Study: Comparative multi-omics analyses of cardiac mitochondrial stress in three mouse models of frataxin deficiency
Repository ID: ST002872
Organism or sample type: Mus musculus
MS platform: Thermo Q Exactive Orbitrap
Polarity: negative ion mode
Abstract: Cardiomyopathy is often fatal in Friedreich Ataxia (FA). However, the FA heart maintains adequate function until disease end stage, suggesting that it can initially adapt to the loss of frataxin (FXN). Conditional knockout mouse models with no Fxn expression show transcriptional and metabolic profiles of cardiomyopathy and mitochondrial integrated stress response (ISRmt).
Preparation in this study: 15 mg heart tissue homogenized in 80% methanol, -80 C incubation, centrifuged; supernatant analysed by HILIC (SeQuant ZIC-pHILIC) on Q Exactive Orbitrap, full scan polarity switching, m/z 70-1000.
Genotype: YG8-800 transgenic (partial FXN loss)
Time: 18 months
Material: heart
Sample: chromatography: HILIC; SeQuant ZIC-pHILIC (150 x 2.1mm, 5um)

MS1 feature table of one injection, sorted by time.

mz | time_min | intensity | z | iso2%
89.007 | 11.05 | 2.9e4 | - | -
157.014 | 11.05 | 2.8e4 | - | -
78.957 | 11.07 | 1.0e5 | - | -
151.051 | 11.07 | 6.8e4 | - | -
149.024 | 11.07 | 4.8e4 | - | -
256.091 | 11.07 | 4.5e4 | - | -
89.047 | 11.07 | 4.3e4 | - | -
131.091 | 11.07 | 3.0e4 | - | -
129.970 | 11.07 | 2.4e4 | - | -
86.516 | 11.09 | 2.5e5 | - | -
78.958 | 11.09 | 1.6e5 | - | -
356.104 | 11.09 | 9.5e4 | - | -
281.027 | 11.09 | 7.0e4 | - | -
546.065 | 11.09 | 6.8e4 | - | -
204.034 | 11.09 | 4.6e4 | - | -
161.036 | 11.09 | 4.5e4 | - | -
179.997 | 11.09 | 4.3e4 | - | -
167.046 | 11.09 | 4.1e4 | - | -
158.127 | 11.09 | 2.9e4 | - | -
537.099 | 11.09 | 2.4e4 | - | -
360.087 | 11.11 | 2.7e5 | 1 | -
122.025 | 11.11 | 2.4e5 | - | -
753.085 | 11.11 | 1.5e5 | 1 | -
268.050 | 11.11 | 9.4e4 | - | -
382.033 | 11.11 | 5.9e4 | - | -
512.103 | 11.11 | 5.3e4 | - | -
217.003 | 11.11 | 4.8e4 | - | -
391.021 | 11.11 | 4.7e4 | - | -
383.047 | 11.11 | 3.8e4 | - | -
445.981 | 11.13 | 3.0e5 | 1 | -
78.957 | 11.13 | 2.5e5 | - | -
345.885 | 11.13 | 1.9e5 | - | -
688.172 | 11.13 | 1.5e5 | - | -
346.232 | 11.13 | 1.0e5 | - | -
96.967 | 11.13 | 6.5e4 | - | -
296.082 | 11.13 | 3.8e4 | - | -
526.083 | 11.13 | 3.5e4 | - | -
556.093 | 11.15 | 2.3e5 | 1 | -
77.015 | 11.15 | 2.0e5 | - | -
332.045 | 11.15 | 1.6e5 | - | -
272.045 | 11.15 | 1.2e5 | - | -
980.186 | 11.15 | 1.0e5 | - | -
77.128 | 11.15 | 8.9e4 | - | -
127.003 | 11.15 | 6.6e4 | - | -
301.033 | 11.15 | 5.2e4 | - | -
508.071 | 11.15 | 4.3e4 | - | -
542.114 | 11.17 | 1.2e5 | - | -
444.033 | 11.17 | 8.9e4 | - | -
401.130 | 11.17 | 7.7e4 | - | -
409.051 | 11.17 | 5.7e4 | - | -
299.053 | 11.19 | 1.2e5 | - | -
218.035 | 11.19 | 1.0e5 | - | -
502.038 | 11.19 | 7.6e4 | - | -
443.038 | 11.19 | 6.0e4 | - | -
486.043 | 11.19 | 5.9e4 | - | -
138.031 | 11.19 | 4.4e4 | - | -
122.985 | 11.19 | 4.0e4 | - | -
876.185 | 11.21 | 2.4e5 | 1 | -
345.890 | 11.21 | 1.5e5 | - | -
361.066 | 11.21 | 1.2e5 | - | -
302.055 | 11.21 | 8.2e4 | - | -
78.959 | 11.21 | 6.3e4 | - | -
981.188 | 11.21 | 5.1e4 | - | -
205.072 | 11.21 | 4.0e4 | - | -
362.050 | 11.21 | 3.8e4 | - | -
213.186 | 11.21 | 3.5e4 | - | -
70.350 | 11.21 | 3.0e4 | - | -
122.025 | 11.22 | 2.4e5 | - | -
341.109 | 11.22 | 1.3e5 | - | -
284.045 | 11.22 | 5.1e4 | - | -
169.062 | 11.22 | 3.8e4 | - | -
228.064 | 11.24 | 5.6e4 | - | -
150.001 | 11.24 | 4.3e4 | - | -
145.087 | 11.24 | 3.6e4 | - | -
180.030 | 11.24 | 3.3e4 | - | -
119.039 | 11.24 | 3.2e4 | - | -
148.040 | 11.24 | 2.7e4 | - | -
543.117 | 11.24 | 2.5e4 | - | -
307.067 | 11.26 | 1.1e5 | - | -
842.106 | 11.26 | 4.4e4 | - | -
898.166 | 11.26 | 3.9e4 | - | -
125.899 | 11.26 | 3.7e4 | - | -
182.009 | 11.26 | 3.3e4 | - | -
242.067 | 11.26 | 2.5e4 | - | -
89.027 | 11.28 | 5.6e4 | - | -
150.991 | 11.28 | 5.2e4 | - | -
368.038 | 11.28 | 4.9e4 | - | -
404.014 | 11.28 | 3.7e4 | - | -
238.108 | 11.28 | 2.3e4 | - | -
671.157 | 11.30 | 1.6e5 | 1 | -
243.098 | 11.30 | 8.1e4 | - | -
141.019 | 11.30 | 7.4e4 | - | -
297.076 | 11.30 | 3.6e4 | - | -
149.988 | 11.30 | 2.9e4 | - | -
205.035 | 11.30 | 2.9e4 | - | -
149.989 | 11.30 | 2.4e4 | - | -
593.144 | 11.33 | 1.1e5 | - | -
72.574 | 11.33 | 8.2e4 | - | -
489.143 | 11.33 | 7.5e4 | - | -
836.205 | 11.33 | 5.4e4 | - | -
